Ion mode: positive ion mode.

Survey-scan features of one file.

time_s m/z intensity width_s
266 463.094 1.9e2 4
267 679.048 1.3e2 4
267 1303.132 8.0e1 3
267 681.076 6.8e1 4
269 480.190 2.2e2 4
271 482.208 1.4e2 3
273 683.092 4.6e2 3
275 433.088 2.5e2 3
278 347.147 1.0e2 3
281 503.158 4.4e2 3
281 339.055 2.3e2 3
281 543.143 1.1e2 3
281 341.124 1.0e2 3
281 323.113 9.8e1 3
281 520.158 7.0e1 3
281 538.195 6.4e1 3
281 757.136 3.8e2 3
281 593.106 9.9e1 3
282 787.140 1.0e2 3
283 147.045 7.3e1 3
284 463.095 3.6e2 3
285 449.085 2.0e2 3
286 130.970 6.2e1 16
287 339.060 9.6e1 4
288 321.049 1.3e2 3
292 823.139 1.6e2 4
292 854.068 6.7e1 3
292 801.155 5.8e3 3
292 855.065 6.7e1 4
293 147.046 6.0e1 3
293 771.142 8.1e3 4
293 741.143 3.8e3 3
293 331.064 3.9e2 3
293 493.102 3.7e2 3
293 763.124 8.9e1 3
293 177.055 6.3e1 5
294 793.132 1.7e2 5
294 825.063 1.0e2 3
296 655.137 2.7e2 4
296 347.057 9.2e1 3
302 113.969 6.0e1 89
303 639.140 1.1e3 3
307 577.112 4.2e2 3
307 447.160 5.9e1 3
308 625.130 2.7e2 3
308 742.140 1.6e2 4
309 741.142 4.4e2 3
312 771.149 4.1e2 4
316 353.069 2.4e2 3
317 859.120 2.1e2 3
319 494.099 1.5e3 3
319 985.174 7.0e2 3
319 331.070 9.6e1 3
319 1038.083 9.5e1 3
319 492.096 9.2e1 4
319 588.038 8.0e1 3
319 592.016 6.9e1 3
319 1007.163 6.1e1 3
321 463.094 2.5e2 2
321 214.177 6.8e1 2
324 113.969 6.0e1 49
329 659.149 7.3e1 3
331 831.152 2.2e2 5
332 745.137 9.9e1 3
333 493.101 4.1e2 4
333 719.161 5.2e2 4
333 690.163 2.0e2 2
333 515.121 1.8e2 3
334 689.148 4.0e2 4
339 719.161 7.2e1 3
341 801.156 3.0e2 3
343 567.125 6.5e1 4
343 130.971 5.8e1 18
344 689.152 5.2e2 4
349 411.014 2.7e2 4
350 579.093 8.5e1 3
351 557.128 1.6e2 2
357 1461.593 3.6e2 5
364 699.141 8.1e1 3
373 113.968 6.4e1 7
378 130.969 6.6e1 45
385 761.165 9.9e2 4
386 557.125 4.9e2 4
386 801.154 3.0e2 4
386 873.105 9.3e1 4
394 113.969 6.2e1 18
396 113.968 6.6e1 7
408 111.023 6.8e1 90
416 113.968 6.6e1 98
418 128.955 5.9e1 41
426 331.065 3.8e2 5
428 527.123 1.9e2 5
430 275.190 3.2e2 6
430 710.308 1.0e2 3
430 195.134 1.0e2 4
430 364.118 1.0e2 5
430 710.318 8.5e1 4
431 351.196 3.4e2 5
431 293.200 2.1e2 6
439 527.118 1.1e2 4
442 130.970 6.9e1 40
445 128.955 6.6e1 62
455 353.212 2.7e2 6
455 277.209 1.2e2 7
455 714.343 1.2e2 5
456 195.136 1.3e2 6
457 295.215 1.8e2 6
457 715.352 6.0e1 5
457 307.075 7.0e1 5
457 266.052 6.0e1 7
462 161.132 2.1e2 7
462 482.204 1.3e2 6
462 197.149 7.5e1 5
462 238.060 9.4e1 7
463 179.139 2.8e2 7
463 279.082 8.2e1 8
463 483.204 6.3e1 5
469 158.962 1.3e2 242
470 130.970 6.3e1 64
475 638.191 6.8e1 6
475 549.267 2.0e2 9
475 567.275 9.4e1 9
475 607.263 6.0e1 8
478 550.274 6.1e1 5
509 113.969 6.5e1 22
513 128.956 5.8e1 19
544 387.159 3.1e2 14
545 409.140 1.3e2 14
545 418.197 9.0e1 4
554 418.200 9.4e1 8
558 158.963 1.1e2 81
572 113.968 7.2e1 79
604 158.961 8.6e1 5
613 353.255 1.2e2 4
620 158.962 7.2e1 8
621 476.252 1.0e2 6
622 158.960 8.4e1 3
622 519.292 1.2e2 6
629 353.251 1.9e2 9
629 699.300 1.8e2 7
629 694.344 7.5e1 7
629 730.222 6.5e1 10
636 476.249 1.8e2 10
638 518.289 4.8e2 21
644 353.257 6.7e1 5
653 518.291 1.6e2 4
664 527.205 7.2e1 6
664 333.227 2.1e2 21
665 158.960 6.5e1 5
666 479.264 7.6e1 8
669 521.306 2.3e2 12
673 158.963 6.5e1 18
675 579.241 9.8e1 23
677 522.267 1.2e2 7
683 478.261 4.8e2 10
686 520.301 1.0e3 10
686 487.217 9.4e1 19
686 522.280 1.5e2 3
688 335.242 1.1e2 15
690 353.252 1.9e2 13
691 537.263 1.7e2 6
692 479.268 7.1e1 14
694 487.210 8.5e1 5
715 158.961 6.0e1 7
723 454.262 9.8e1 4
726 496.305 3.0e2 18
730 522.319 1.3e2 19
733 497.312 6.6e1 5
757 522.315 7.7e1 9
774 337.257 8.2e1 23
785 139.989 6.0e1 7
789 337.262 8.1e1 8
805 337.260 6.4e1 15
808 505.223 9.2e1 5
812 505.220 1.4e2 6
812 312.246 7.8e1 13
815 311.244 3.2e2 30
816 465.230 1.1e2 21
818 539.150 7.6e1 9
824 505.219 1.3e2 19
824 312.247 7.1e1 9
825 465.234 1.1e2 12
830 539.154 7.8e1 8
830 184.986 5.8e1 5
831 312.251 6.3e1 9
838 184.985 6.1e1 10
845 184.984 6.8e1 20
847 111.523 6.2e1 84
855 733.390 1.6e2 10
855 711.408 7.9e1 10
856 531.366 1.6e2 10
857 549.379 7.7e1 6
858 599.367 7.8e1 9
859 617.372 6.8e1 6
868 184.985 7.4e1 9
874 505.220 1.1e2 14
877 465.232 1.3e2 41
878 184.983 7.3e1 9
882 447.223 1.4e2 25
884 539.150 6.2e1 5
